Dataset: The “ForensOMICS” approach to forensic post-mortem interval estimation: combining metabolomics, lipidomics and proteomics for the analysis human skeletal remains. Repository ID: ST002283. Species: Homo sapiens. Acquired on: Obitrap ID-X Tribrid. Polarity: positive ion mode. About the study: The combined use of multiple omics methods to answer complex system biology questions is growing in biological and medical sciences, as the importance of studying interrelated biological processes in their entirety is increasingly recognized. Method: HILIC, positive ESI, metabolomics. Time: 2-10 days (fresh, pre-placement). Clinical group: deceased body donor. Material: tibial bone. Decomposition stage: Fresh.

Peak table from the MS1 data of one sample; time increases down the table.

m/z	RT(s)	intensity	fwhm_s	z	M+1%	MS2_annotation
361.3308	102	5.6e5	5	1	30
403.3778	102	3.7e5	5	-	-
361.2216	102	3.6e5	5	1	23
543.3417	104	4.7e6	4	1	38
508.4561	104	2.1e6	6	1	33
338.3410	104	1.8e6	4	1	26	FA 22:1 amide, C22H43NO [M+H]+
626.5187	104	1.4e6	6	1	31
436.3991	104	1.4e6	6	1	24
464.4302	104	1.1e6	5	1	24
670.5451	104	9.5e5	5	1	44
529.4065	104	8.4e5	2	1	28
557.4375	104	8.1e5	2	1	29
601.4639	104	7.2e5	2	1	34
466.4094	104	7.2e5	6	1	28
510.4352	104	6.7e5	3	1	35
392.3733	104	6.2e5	6	1	31
420.4044	104	5.8e5	5	1	21
714.5711	104	5.8e5	5	1	58
513.4116	104	5.3e5	3	-	-
422.3837	104	5.2e5	6	1	23
211.1088	104	5.1e5	5	-	-
337.2002	104	4.8e5	5	1	26	C19H29O5+
554.4613	104	4.7e5	4	1	39
347.3151	104	4.3e5	5	1	24
990.7272	104	3.9e5	5	1	57
688.4972	104	3.8e5	4	-	-
405.3571	104	3.5e5	6	-	-
485.2890	104	9.2e6	5	1	30
502.3155	104	8.7e6	5	1	32	C29H44NO6+
640.5343	104	5.2e6	6	1	40
596.5083	104	4.0e6	5	1	35
552.4821	104	3.2e6	4	1	34
524.4509	104	3.0e6	5	1	28
480.4251	104	2.5e6	4	1	28
267.1713	104	2.0e6	5	1	12
530.3464	104	1.7e6	5	1	29
651.4717	104	1.4e6	5	1	50
645.4904	104	7.4e5	2	-	-
570.4196	104	7.3e5	8	2	60
452.3940	104	6.7e5	6	1	26
669.4823	104	6.7e5	5	1	38
408.3680	104	6.6e5	6	1	22
592.4328	104	5.8e5	5	-	-
354.3362	104	5.6e5	5	1	29
573.4326	104	5.3e5	2	-	-
534.3906	104	5.0e5	5	2	55
548.4069	104	4.9e5	6	2	54
526.3936	104	4.7e5	9	2	49
902.6749	104	4.3e5	6	1	50
617.4587	104	4.0e5	2	-	-
364.3416	104	3.9e5	5	1	21
758.5966	104	3.7e5	3	1	42
830.6169	104	3.6e5	3	1	44
173.4589	104	3.6e5	6	-	-
443.3342	104	3.6e5	3	-	-
689.5152	104	3.6e5	2	-	-
946.7011	104	3.6e5	3	1	50
391.3417	104	3.5e5	5	-	-
350.3260	106	1.3e6	5	1	24
568.4769	106	2.9e6	6	1	36
394.3523	106	2.0e6	5	1	22
333.2991	106	1.5e6	5	1	22
377.3259	106	1.2e6	5	1	22
319.2834	106	7.9e5	5	-	-
336.3100	106	5.9e5	5	1	22
151.0960	106	4.6e5	6	-	-
126.0545	107	6.2e5	9	-	-	C6H8NO2+
600.4306	107	3.9e5	6	2	75
684.5604	107	5.8e6	7	1	38
612.5030	107	3.7e6	7	1	35
482.4043	107	3.4e6	5	1	29
438.3782	107	3.3e6	5	1	23
468.3886	107	1.8e6	5	1	27
424.3629	107	1.7e6	4	1	25
307.2471	107	1.2e6	4	1	13
380.3369	107	9.6e5	5	1	21
291.2522	107	9.5e5	4	-	-
336.3252	107	9.0e5	6	1	20	C22H42NO+
527.4345	107	8.5e5	6	-	-
658.4723	107	7.3e5	4	2	56
363.3100	107	6.9e5	4	1	20
277.1274	107	6.8e5	4	-	-
614.4461	107	6.6e5	7	2	49
496.4200	107	6.5e5	6	1	34
540.4459	107	6.0e5	5	1	27
622.4427	107	5.1e5	4	2	62
636.4587	107	5.0e5	7	2	94
157.0491	107	5.0e5	3	-	-	C7H9O4+
305.2678	107	4.9e5	5	1	19
328.3201	107	4.9e5	4	1	20
592.9344	107	4.3e5	7	-	-
680.9868	107	4.3e5	6	-	-
578.4165	107	4.2e5	6	2	67
642.5409	107	4.1e5	6	-	-
308.2787	107	4.0e5	4	-	-
203.0908	107	3.8e5	4	-	-
279.2311	107	3.7e5	6	1	20	C18H31O2+
421.3518	107	3.6e5	4	-	-
249.2053	108	9.5e5	4	1	20
728.5866	108	7.2e6	6	1	44
656.5293	108	4.6e6	6	1	39
277.2154	108	5.4e5	8	1	18
300.2889	108	4.9e5	5	-	-
702.4982	108	4.8e5	5	2	63
540.4093	108	3.5e5	5	1	43
666.4694	108	3.4e5	4	2	79
860.6645	109	1.2e7	6	1	48
816.6386	109	1.1e7	6	1	46
904.6908	109	1.1e7	7	1	53
772.6125	109	1.0e7	6	1	44
788.6073	109	7.0e6	6	1	45
744.5816	109	6.7e6	5	1	41
832.6336	109	6.3e6	7	1	49
700.5553	109	5.9e6	5	1	38
526.4302	109	3.3e6	5	-	-
570.4560	109	2.8e6	4	1	29
614.4822	109	2.0e6	7	1	44
512.4145	109	1.9e6	5	-	-
556.4405	109	1.5e6	5	-	-
584.4719	109	5.5e5	6	1	52
951.7263	109	4.3e5	7	-	-
724.5111	109	4.1e5	6	2	77
644.4572	109	4.1e5	6	2	48
672.5245	109	3.6e5	6	-	-
628.4979	109	4.0e5	5	1	52
600.4667	110	1.2e6	6	-	-
335.2187	110	7.5e5	5	1	18	C18H32NaO4+
295.2259	110	7.2e5	7	1	22	C18H31O3+
293.1950	110	5.4e5	5	1	16
395.3627	111	2.4e6	6	1	37
658.5085	111	1.4e6	6	1	37
173.4618	111	7.3e5	4	-	-
330.2631	111	4.9e5	6	-	-	C18H36NO4+
703.5370	111	4.2e5	5	1	31
562.9150	111	4.2e5	3	-	-
734.0173	111	3.9e5	4	-	-
688.4825	111	3.6e5	5	-	-
617.4601	111	3.4e5	4	-	-
616.9583	112	1.2e6	5	-	-
474.8622	112	5.3e5	7	2	52
907.7001	112	4.3e5	6	-	-
615.4536	112	1.7e7	5	2	60
637.4667	112	1.7e7	5	2	60
659.4800	112	1.6e7	4	2	68
681.4929	112	1.4e7	3	2	71
601.4381	112	9.3e6	3	2	65
948.7171	112	8.8e6	7	1	52
483.3757	112	8.2e6	7	2	54
876.6594	112	6.4e6	7	1	54
579.9267	112	5.4e6	4	2	42
228.1952	112	1.6e6	5	-	-
702.5346	112	1.1e6	6	-	-
453.4157	112	8.2e5	5	-	-
644.4930	112	8.2e5	7	-	-
688.5191	112	5.5e5	6	1	34
623.4512	113	8.0e6	3	2	74
505.3888	113	2.1e7	8	2	58
703.5059	113	1.1e7	4	2	75
725.5190	113	9.6e6	4	2	78
992.7433	113	8.9e6	4	1	57
645.4643	113	7.5e6	3	2	71
920.6855	113	6.4e6	7	1	54
667.4774	113	5.9e6	5	2	78
469.3600	113	3.8e6	8	2	55
496.8757	113	8.1e5	7	2	55
746.5606	113	7.0e5	7	-	-
190.1254	113	6.9e5	6	-	-	C9H20NOS+
732.5454	113	4.9e5	6	-	-
344.2258	113	3.5e5	7	-	-
527.4015	114	2.6e7	6	2	59
747.5322	114	6.3e6	5	2	78
964.7119	114	4.5e6	6	1	58
173.4591	114	9.2e5	3	-	-
518.8885	115	7.9e5	5	-	-
146.9798	115	3.8e5	4	-	-
207.1584	115	3.5e5	5	-	-	C10H23O4+
491.3732	116	1.1e7	9	2	54
533.7164	116	1.9e6	3	3	84
173.4608	116	1.4e6	2	-	-
540.9016	116	9.5e5	4	2	35
504.8730	116	7.6e5	3	-	-
584.9271	116	6.5e5	5	-	-
562.9119	116	6.0e5	3	-	-
482.8600	116	5.5e5	5	-	-
571.4272	116	6.9e7	3	2	64
549.4144	116	4.2e7	4	2	64
513.3858	116	2.4e7	3	2	61
769.5449	116	5.3e6	5	2	85
711.5033	116	4.7e6	5	2	68
689.4901	116	4.6e6	5	2	70
733.5163	116	4.3e6	3	2	75
755.5290	116	3.4e6	3	2	83
813.5710	116	3.2e6	3	2	93
548.3920	116	2.0e6	3	3	101
524.3732	116	9.6e5	3	3	66
437.3731	116	9.3e5	7	-	-
526.8863	116	5.8e5	4	-	-
301.2153	116	4.8e5	9	-	-
519.0409	116	4.6e5	3	3	79
477.3574	116	4.6e5	3	-	-
790.5864	116	4.2e5	6	-	-
834.6127	116	3.5e5	3	-	-
593.4404	117	8.7e7	2	2	67
557.4116	117	3.7e7	4	2	59
535.3988	117	3.4e7	3	2	60
791.5579	117	3.9e6	3	2	84
777.5420	117	2.4e6	2	2	78
563.0670	117	2.1e6	3	3	94
835.5838	117	2.1e6	2	2	96
577.7423	117	1.7e6	3	3	92
799.5554	117	1.5e6	3	2	92
857.5966	117	1.2e6	5	2	119
592.4177	117	1.1e6	3	3	93
879.6096	117	8.9e5	4	2	113
539.0483	117	8.8e5	4	3	90
553.7232	117	7.2e5	5	3	106
822.0701	117	6.2e5	5	-	-
607.4277	117	5.9e5	6	-	-
499.3701	117	5.7e5	4	2	52
902.6268	117	3.5e5	4	-	-
615.4531	117	6.4e7	4	2	70
606.9398	118	6.7e5	6	-	-
585.4285	118	5.8e5	3	1	33
651.4821	118	4.3e5	2	2	111
568.3986	119	7.1e5	3	3	64
548.8986	119	5.8e5	6	-	-
521.3830	119	4.8e5	6	2	70
570.9107	119	4.0e5	4	-	-
636.7783	119	3.8e5	4	-	-
583.0738	119	3.7e5	5	-	-
637.4663	119	8.0e7	4	2	72
579.4246	119	3.2e7	5	2	66
173.4614	119	2.5e6	3	-	-
821.5678	119	8.3e5	4	-	-
607.0931	119	8.0e5	4	-	-
621.7675	119	6.8e5	4	3	77
583.4085	119	6.3e5	4	-	-
901.6220	119	6.3e5	3	-	-
866.0948	119	5.4e5	2	-	-
923.6325	119	4.8e5	3	-	-
470.3495	119	3.9e5	4	-	-
666.1292	119	3.8e5	4	-	-
659.4796	120	6.9e7	4	2	73
601.4377	120	3.9e7	4	2	69
843.5803	120	4.1e5	4	-	-
628.9531	120	8.5e5	4	2	60
650.9665	120	7.2e5	4	-	-
543.3961	120	6.1e5	4	2	56
681.4926	121	6.0e7	4	2	78
623.4509	121	3.6e7	4	2	70
672.9793	121	7.7e5	4	2	70
565.4089	121	5.9e5	4	2	48
251.1845	121	1.1e6	5	-	-
587.4224	121	8.1e5	3	2	56
326.3772	121	7.6e5	4	-	-
130.1586	122	7.3e5	4	-	-
694.9936	122	6.1e5	3	2	61
703.5058	122	7.5e7	3	2	75
645.4642	122	3.8e7	4	2	70
725.5188	123	8.3e7	3	2	77
667.4774	123	5.2e7	3	2	71
609.4358	123	1.1e6	3	2	53
631.4485	123	9.2e5	3	2	77
746.5300	123	3.8e5	5	-	-
689.4900	123	3.4e7	4	2	76
658.9656	123	3.8e5	4	-	-
747.5317	124	5.1e7	3	2	85
739.0198	124	4.1e5	4	2	106
680.9797	124	3.6e5	5	-	-
711.5031	125	2.5e7	4	2	79
519.0411	125	3.2e6	2	3	77
653.4615	125	8.1e5	4	2	52
513.3649	125	3.6e5	3	3	67
769.5444	125	3.6e7	4	2	77
173.4579	125	1.7e6	7	-	-
702.9916	125	5.8e5	2	-	-
717.5084	125	4.1e5	4	1	65
791.5575	126	2.6e7	5	2	84
733.5163	126	2.1e7	5	2	93
528.0409	126	7.3e5	4	3	95
675.4745	126	5.5e5	7	2	134
533.7164	126	1.2e7	5	3	80
226.1794	126	1.4e6	3	1	11
244.1900	126	6.8e5	3	-	-
755.5291	127	2.8e7	5	2	74
548.3918	127	1.8e7	5	3	87
549.3950	127	2.8e6	5	3	55
173.4607	128	2.2e6	4	-	-
757.5348	128	1.2e6	4	-	-
542.7161	128	6.5e5	4	3	122
518.6972	128	6.0e5	3	-	-
835.5841	129	3.4e7	2	2	89
813.5708	129	3.1e7	4	2	91
777.5423	129	3.1e7	3	2	83
799.5555	129	3.0e7	2	2	79
563.0671	129	2.6e7	3	3	89
857.5972	129	2.6e7	4	2	93
577.7426	129	2.3e7	4	3	100
539.0483	129	1.4e7	4	3	84
549.0607	129	8.2e6	5	1	5
524.3729	129	8.1e6	4	3	87
757.0338	129	3.6e6	5	-	-
509.6975	129	1.3e6	5	3	88
719.5009	129	1.0e6	3	2	45
741.5142	129	9.2e5	3	2	80
823.5742	129	8.4e5	3	-	-
763.5273	129	7.3e5	3	-	-
697.4876	129	6.8e5	5	2	86
572.7363	129	5.4e5	2	-	-
785.5404	129	3.6e5	5	-	-
557.3908	129	9.8e5	2	-	-
372.2744	129	5.4e5	3	1	24	C20H38NO5+
533.3730	129	5.1e5	3	-	-
572.0664	129	4.9e5	4	1	43
548.0483	129	4.1e5	3	-	-
587.4106	129	3.6e5	2	-	-
879.6102	130	1.8e7	2	2	94
821.5688	130	1.7e7	3	2	80
592.4181	130	1.6e7	5	3	94
553.7237	130	1.1e7	3	3	95
843.5813	130	1.1e7	3	2	90
607.0933	130	9.0e6	6	1	22
568.3988	130	8.6e6	4	3	90
901.6230	130	8.2e6	5	2	104
607.7621	130	4.6e6	6	1	3
866.0959	130	3.7e6	8	-	-
353.2293	130	1.2e6	5	-	-
348.2739	130	1.1e6	6	-	-
377.2298	130	8.4e5	4	1	26
295.2260	130	5.6e5	5	-	-	C18H31O3+
319.2260	130	5.1e5	5	-	-
638.6071	130	4.1e5	2	-	-
764.0290	130	4.0e5	3	-	-
644.4564	130	3.5e5	5	-	-
393.2246	131	4.5e5	5	-	-
326.3772	132	5.5e6	3	1	23
865.5941	132	3.3e6	7	1	47
607.4278	133	7.9e6	6	1	9
583.0741	133	4.2e6	7	3	96
126.0545	133	6.4e5	4	-	-	C6H8NO2+
332.3302	133	1.2e6	3	1	27
304.2989	134	4.2e6	3	1	27
298.3459	134	5.6e5	3	1	17
621.7685	135	6.4e6	6	3	96
597.7495	135	4.8e6	6	3	80
923.6357	135	4.4e6	5	2	103
887.6070	135	3.5e6	5	2	92
945.6492	135	2.7e6	5	2	112
867.0987	135	7.2e5	7	-	-
911.1244	135	5.7e5	2	-	-
126.0545	136	7.0e5	6	-	-	C6H8NO2+
173.4582	136	4.0e5	5	-	-
637.4467	137	7.9e5	6	-	-
636.4440	138	4.7e6	6	3	89
612.4248	138	4.0e6	5	3	87
651.1194	138	4.0e6	4	3	99
909.6204	138	2.1e6	4	2	101
967.6627	138	1.8e6	3	2	102
637.7812	138	3.7e5	6	-	-
627.1005	139	2.1e6	6	3	106
134.0629	139	1.0e6	4	1	5	C5H12NOS+
114.0909	139	6.5e5	6	1	7	C6H12NO+
665.7952	141	2.5e6	6	3	112
931.6340	141	1.5e6	6	2	90
680.4706	142	2.1e6	5	3	106
641.7761	142	2.0e6	5	3	105
989.6761	142	1.3e6	3	2	102
953.6475	142	1.2e6	3	2	86
975.6602	142	6.6e5	5	2	107
656.4515	142	1.5e6	5	3	98
695.1458	144	1.4e6	6	3	98
126.0546	144	5.7e5	8	-	-	C6H8NO2+
173.4611	144	3.6e5	4	-	-
200.2368	144	4.6e6	3	1	13
709.8211	144	1.2e6	5	3	111
671.1269	144	1.1e6	6	3	122
685.8019	144	7.6e5	6	3	108
724.4967	144	7.3e5	5	3	123
230.2473	144	6.4e5	4	1	15
997.6735	144	4.1e5	6	2	125
739.1720	146	4.2e5	5	3	125
681.4927	147	8.6e5	23	-	-
700.4774	147	5.7e5	5	3	103
689.9920	147	3.5e5	15	-	-
715.1530	148	4.3e5	5	3	113
296.1697	150	6.1e5	3	1	15
126.0545	153	6.5e5	2	-	-	C6H8NO2+
173.4584	153	4.6e5	3	-	-
298.2005	155	5.5e5	3	-	-	C16H28NO4+
232.0268	156	7.9e5	3	-	-	Paracetamol sulfate, C8H9NO5S [M+H]+
344.1811	156	6.2e5	3	1	14
371.1599	156	5.3e5	3	-	-
326.2318	156	4.5e5	3	-	-
245.1125	157	5.9e5	3	-	-	C10H17N2O5+
321.1801	157	4.4e5	3	1	22
385.3787	158	5.7e5	3	1	29
144.9818	158	4.9e5	5	-	-
286.1390	158	4.6e5	3	-	-
388.2539	158	7.2e6	3	1	17
432.2797	158	6.8e6	3	1	21
